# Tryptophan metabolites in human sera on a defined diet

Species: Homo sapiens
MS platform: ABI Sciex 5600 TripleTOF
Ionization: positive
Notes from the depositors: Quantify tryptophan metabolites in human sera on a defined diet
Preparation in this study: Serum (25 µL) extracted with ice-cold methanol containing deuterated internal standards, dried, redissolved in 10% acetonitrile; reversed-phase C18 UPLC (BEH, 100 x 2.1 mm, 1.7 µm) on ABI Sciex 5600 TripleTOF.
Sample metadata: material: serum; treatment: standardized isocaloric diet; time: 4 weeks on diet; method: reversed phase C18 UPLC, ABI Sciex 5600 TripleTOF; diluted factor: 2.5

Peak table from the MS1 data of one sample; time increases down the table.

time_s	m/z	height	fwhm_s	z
600	115.974	5.9e2	41	-
600	107.094	4.8e2	11	-
600	108.090	3.6e2	55	-
600	129.066	3.0e2	9	-
600	167.122	2.9e2	11	-
600	121.111	2.8e2	18	-
600	219.124	2.1e2	14	-
600	191.088	1.9e2	16	-
600	123.109	1.9e2	11	-
600	255.237	1.8e2	18	-
600	237.174	1.7e2	37	-
600	197.138	1.6e2	11	-
600	111.090	1.5e2	14	-
600	94.072	1.4e2	48	-
603	135.129	8.0e2	11	-
603	223.192	4.6e2	11	-
603	315.216	4.4e2	18	-
603	355.214	4.2e2	14	-
603	181.140	3.0e2	18	-
603	163.126	2.2e2	11	-
603	296.217	1.2e2	21	-
603	74.065	8.4e1	113	-
603	238.170	6.7e1	18	-
605	195.120	2.2e2	16	-
605	234.007	1.3e2	39	-
607	56.014	4.8e1	34	-
610	383.250	6.2e2	16	-
610	329.230	4.3e2	14	-
610	477.361	3.7e2	18	-
610	170.134	2.7e2	18	-
610	371.143	2.7e2	14	-
610	277.171	2.6e2	9	-
610	178.141	2.2e2	9	-
610	311.218	2.2e2	28	-
610	209.137	2.2e2	9	-
610	175.995	2.1e2	18	-
610	274.122	1.9e2	11	-
610	325.284	1.8e2	7	-
610	268.133	1.8e2	18	-
610	150.141	1.7e2	62	-
610	252.184	1.7e2	12	-
610	227.155	1.7e2	21	-
610	140.081	1.6e2	115	-
610	351.218	1.6e2	32	-
610	339.214	1.5e2	25	-
610	336.167	1.5e2	37	-
610	129.080	1.5e2	37	-
610	110.017	1.4e2	21	-
610	239.262	1.3e2	23	-
610	91.512	1.1e2	16	-
610	271.294	1.1e2	18	-
610	104.079	1.0e2	14	-
610	262.136	9.1e1	18	-
610	133.113	7.2e1	18	-
612	355.250	3.5e2	14	-
612	193.141	2.7e2	23	-
612	267.187	2.1e2	9	-
612	369.232	1.6e2	14	-
612	123.065	9.0e1	39	-
612	161.027	8.8e1	23	-
612	90.953	6.2e1	23	-
614	172.150	5.6e2	7	-
614	155.121	4.8e2	14	-
614	334.273	3.9e2	32	-
614	171.118	2.6e2	28	-
614	342.318	2.5e2	9	-
614	213.133	2.0e2	37	-
614	179.124	2.0e2	30	-
614	122.975	1.8e2	46	-
614	330.234	1.7e2	14	-
614	116.081	8.5e1	32	-
614	208.153	5.6e1	14	-
616	350.270	6.3e2	18	-
616	297.164	6.0e2	14	-
616	355.214	4.2e2	16	-
616	126.974	4.0e2	39	-
616	243.185	3.2e2	14	-
616	53.016	3.1e2	94	-
616	169.103	2.4e2	23	-
616	187.116	1.3e2	14	-
616	275.920	7.4e1	14	-
616	75.049	4.4e1	18	-
616	79.005	4.1e1	25	-
619	151.089	3.2e2	23	-
621	239.190	1.5e2	14	-
621	275.195	1.1e2	28	-
621	183.156	1.1e2	28	-
621	100.084	9.3e1	103	-
621	85.001	9.2e1	113	-
623	330.302	3.2e2	9	-
623	119.097	2.0e2	18	-
623	209.175	1.5e2	30	-
623	221.141	1.4e2	18	-
626	95.093	8.1e2	12	-
626	317.247	5.8e2	9	-
626	129.066	4.6e2	12	-
626	373.263	4.2e2	16	-
626	259.266	4.0e2	9	-
626	252.163	2.9e2	12	-
626	137.145	2.8e2	14	-
626	133.113	2.7e2	12	-
626	81.076	2.4e2	14	-
626	109.110	2.3e2	21	-
626	151.162	1.9e2	9	-
626	97.072	1.5e2	9	-
626	105.078	1.4e2	16	-
626	111.053	1.3e2	14	-
626	183.120	6.7e1	28	-
628	247.158	1.7e2	14	-
630	368.282	6.9e2	9	-
630	309.202	4.4e2	18	-
630	308.253	2.1e2	18	-
630	135.129	1.7e2	18	-
630	251.191	1.4e2	37	-
633	352.352	7.4e2	14	-
633	122.107	6.6e2	78	-
633	98.969	5.7e2	53	-
633	371.358	4.4e2	14	-
633	151.126	3.7e2	14	-
633	269.207	3.4e2	9	-
633	265.170	3.3e2	16	-
633	387.282	3.0e2	25	-
633	208.966	2.9e2	18	-
633	97.962	2.8e2	44	-
633	225.132	2.7e2	9	-
633	114.101	2.5e2	25	-
633	291.188	2.4e2	18	-
633	367.215	2.3e2	9	-
633	293.206	2.0e2	18	-
633	171.165	1.8e2	9	-
633	167.089	1.7e2	18	-
633	110.019	1.7e2	11	-
633	163.091	1.5e2	30	-
633	395.375	1.5e2	18	-
633	137.109	1.5e2	32	-
633	270.310	1.4e2	18	-
633	249.173	1.4e2	18	-
633	123.109	1.4e2	9	-
633	113.044	1.3e2	23	-
633	125.974	1.2e2	44	-
633	141.003	1.1e2	37	-
633	132.077	1.0e2	30	-
633	200.095	8.3e1	28	-
633	157.099	8.3e1	28	-
635	307.187	1.5e2	30	-
635	301.176	1.1e2	18	-
635	351.343	9.0e1	28	-
635	165.107	9.0e1	55	-
637	417.294	3.0e2	14	-
637	234.115	2.5e2	28	-
637	223.156	2.4e2	53	-
637	367.343	2.3e2	28	-
637	138.992	1.9e2	14	-
637	136.124	1.9e2	18	-
637	207.158	1.8e2	37	-
637	84.050	1.7e2	48	-
637	412.334	1.7e2	14	-
639	352.285	6.1e2	23	1
639	80.055	4.3e2	51	-
639	321.203	2.6e2	18	-
639	332.256	2.5e2	18	-
639	225.099	2.5e2	14	-
639	292.259	1.3e2	28	-
639	53.847	9.9e1	113	-
642	413.264	4.0e2	14	-
642	104.016	2.7e2	14	-
642	90.514	2.5e2	28	-
644	383.211	7.3e2	21	-
644	355.302	2.8e2	37	-
649	153.105	4.8e2	16	-
649	107.094	4.3e2	12	-
649	135.092	3.9e2	9	-
651	353.233	8.3e2	16	-
651	227.082	6.0e2	9	-
656	308.255	5.2e2	16	-
656	301.180	1.5e2	21	-
656	181.141	1.3e2	41	-
656	142.979	1.0e2	37	-
660	279.189	6.9e2	21	-
660	329.233	6.1e2	14	-
660	237.135	5.4e2	11	-
660	117.945	5.3e2	11	-
660	397.267	4.7e2	18	-
660	53.016	3.8e2	11	-
660	69.998	2.4e2	11	-
660	249.137	2.3e2	16	-
660	366.268	1.7e2	78	-
660	368.281	1.3e2	21	-
660	439.248	1.2e2	21	-
662	94.072	4.0e2	18	-
667	383.251	5.9e2	11	-
667	172.150	4.7e2	23	-
667	250.205	4.0e2	25	-
667	155.121	3.5e2	21	-
667	188.147	3.3e2	11	-
667	278.203	3.0e2	16	-
667	354.302	2.7e2	21	-
667	210.132	2.6e2	32	-
667	347.293	2.3e2	18	-
667	344.282	2.2e2	25	-
667	325.286	1.0e2	25	-
672	441.298	3.7e2	14	-
672	223.192	3.3e2	14	-
672	321.203	1.6e2	21	-
672	135.129	1.4e2	16	-
672	399.247	1.4e2	21	-
672	267.150	1.2e2	30	-
672	221.137	1.1e2	21	-
672	421.272	7.6e1	18	-
674	228.219	1.3e2	21	-
676	253.168	5.4e2	11	-
676	235.157	3.2e2	14	-
676	365.234	2.9e2	7	-
676	392.332	1.9e2	87	-
676	367.311	1.8e2	21	-
676	149.147	1.7e2	14	-
676	255.188	1.7e2	37	-
676	273.199	1.6e2	57	-
676	371.358	1.5e2	28	-
676	195.157	1.4e2	25	-
676	267.188	1.4e2	34	-
676	337.203	9.3e1	14	-
676	268.133	8.3e1	46	-
676	61.011	7.7e1	53	-
679	335.269	6.6e2	16	-
679	237.173	6.2e2	14	-
679	397.353	5.8e2	9	-
679	277.172	5.5e2	14	-
679	225.173	5.3e2	14	-
679	335.164	4.9e2	28	1
679	207.159	4.3e2	11	-
679	100.965	4.1e2	11	-
679	220.205	3.4e2	14	-
679	209.138	3.2e2	14	-
679	266.203	3.0e2	18	-
679	113.972	2.9e2	11	-
679	150.143	2.7e2	14	-
679	128.963	2.6e2	16	-
679	108.089	2.6e2	18	-
679	366.181	2.5e2	21	-
679	179.159	2.5e2	16	-
679	190.952	2.4e2	14	-
679	195.932	2.4e2	53	-
679	439.279	2.3e2	14	-
679	188.146	2.2e2	11	-
679	470.334	2.1e2	9	-
679	157.982	1.9e2	7	-
679	349.225	1.9e2	25	-
679	109.073	1.8e2	11	-
679	94.974	1.7e2	7	-
679	167.089	1.6e2	14	-
679	183.121	1.6e2	21	-
679	137.110	1.5e2	14	-
679	379.218	1.5e2	21	-
679	241.280	1.5e2	16	-
679	290.298	1.4e2	18	-
679	269.168	1.4e2	34	-
679	363.221	1.3e2	23	-
679	225.140	1.2e2	16	-
679	223.155	1.2e2	37	-
679	147.129	1.1e2	9	-
679	158.095	1.0e2	9	-
679	103.965	1.0e2	18	-
679	263.155	9.8e1	25	-
679	138.990	9.7e1	28	-
679	85.947	9.2e1	25	-
679	137.073	9.0e1	39	-
679	99.957	8.8e1	21	-
679	110.970	8.7e1	14	-
679	122.974	8.5e1	32	-
679	239.263	8.5e1	25	-
679	128.082	7.5e1	14	-
681	112.965	7.9e2	16	-
681	229.167	7.9e2	16	1
681	149.037	5.6e2	11	-
681	117.945	5.5e2	25	-
681	375.246	5.1e2	9	-
681	353.233	4.6e2	23	-
681	115.974	3.9e2	16	-
681	221.176	3.7e2	12	-
681	357.230	3.7e2	16	-
681	145.943	2.9e2	18	-
681	55.011	2.7e2	74	-
681	265.169	2.1e2	21	-
681	245.104	1.8e2	11	-
681	381.232	1.3e2	18	-
681	291.192	1.2e2	28	-
681	156.980	1.2e2	39	-
681	465.500	1.2e2	32	-
681	56.968	1.1e2	55	-
681	288.285	1.1e2	23	-
681	129.080	9.5e1	30	-
681	270.309	9.1e1	48	-
681	395.377	9.0e1	39	-
681	104.017	9.0e1	34	-
681	74.065	8.3e1	48	-
681	110.069	6.1e1	25	-
683	357.317	7.7e2	9	-
683	194.136	7.1e2	14	-
683	117.969	5.5e2	11	-
683	255.238	4.2e2	9	-
683	84.966	4.1e2	11	-
683	121.111	4.0e2	14	-
683	252.185	3.9e2	18	-
683	343.246	3.8e2	23	-
683	379.303	3.6e2	14	-
683	269.203	3.3e2	21	-
683	114.981	3.0e2	14	-
683	327.272	2.9e2	14	-
683	315.214	2.9e2	14	-
683	234.116	2.8e2	23	-
683	295.223	2.8e2	14	-
683	170.134	2.6e2	16	-
683	413.264	2.5e2	18	-
683	129.064	2.1e2	16	-
683	90.514	1.9e2	23	-
683	102.099	1.6e2	14	-
683	167.123	1.6e2	30	-
683	351.300	1.1e2	21	-
683	169.138	1.1e2	30	-
685	348.255	6.8e2	16	-
685	429.299	5.9e2	9	-
685	326.270	5.5e2	18	-
685	251.191	1.1e2	23	-
688	433.328	5.5e2	21	-
688	415.280	4.1e2	9	-
688	387.282	4.0e2	23	-
688	397.267	3.3e2	9	-
688	367.252	3.1e2	21	-
688	359.247	3.0e2	14	-
688	279.265	2.7e2	9	-
688	393.341	2.3e2	39	-
688	427.279	2.2e2	30	-
688	278.278	1.8e2	14	-
688	351.345	1.8e2	21	-
688	293.208	1.8e2	18	-
688	323.187	1.6e2	28	-
688	402.302	1.4e2	21	-
688	359.331	1.2e2	21	-
688	274.121	1.0e2	23	-
690	230.272	2.9e2	7	-
690	284.216	1.2e2	14	-
690	84.050	9.5e1	62	-
690	101.068	9.3e1	18	-
690	357.269	9.2e1	32	-
690	123.065	8.2e1	30	-
692	300.178	4.9e2	11	-
692	350.272	4.5e2	37	-
692	305.192	3.5e2	41	-
692	292.260	3.2e2	14	-
692	221.176	3.1e2	11	-
695	311.258	4.8e2	16	-
695	353.287	1.3e2	14	-
697	93.078	6.5e1	30	-
697	94.973	6.2e1	11	-
699	411.369	6.5e2	9	-
699	401.299	3.1e2	23	-
699	431.310	3.0e2	16	-
704	175.164	7.2e2	11	-
704	153.142	2.6e2	32	-
706	207.159	2.2e2	16	-
706	129.066	1.4e2	12	-
708	329.232	5.2e2	14	-
708	235.195	4.7e2	18	-
708	348.254	4.4e2	23	-
708	410.279	3.7e2	14	-
708	279.124	3.1e2	46	-
711	295.184	5.2e2	16	-
711	378.327	4.3e2	18	-
713	285.096	6.3e2	9	-
713	368.322	5.2e2	11	-
713	274.119	1.7e2	28	-
715	333.202	7.7e2	18	-
715	139.124	4.6e2	11	-
715	271.115	3.4e2	16	-
715	170.134	2.6e2	23	-
715	384.341	2.5e2	18	-
715	243.186	2.3e2	28	-
715	237.134	2.0e2	64	-
715	208.965	2.0e2	32	-
715	149.108	1.9e2	9	-
715	221.139	1.1e2	32	-
715	140.106	1.1e2	18	-
715	199.189	1.0e2	11	-
715	181.139	9.1e1	14	-
718	365.235	4.8e2	9	-
718	328.284	2.7e2	34	-
718	355.300	2.6e2	14	-
718	466.349	1.8e2	14	-
718	455.360	1.6e2	14	-
720	240.223	8.2e2	7	-
720	477.342	6.0e2	11	-
720	335.163	5.9e2	25	-
720	383.339	5.0e2	23	-
720	341.134	4.9e2	16	-
720	450.322	4.4e2	14	-
720	313.178	3.9e2	25	-
720	496.882	3.7e2	11	-
720	150.141	3.6e2	9	-
720	352.352	3.3e2	14	-
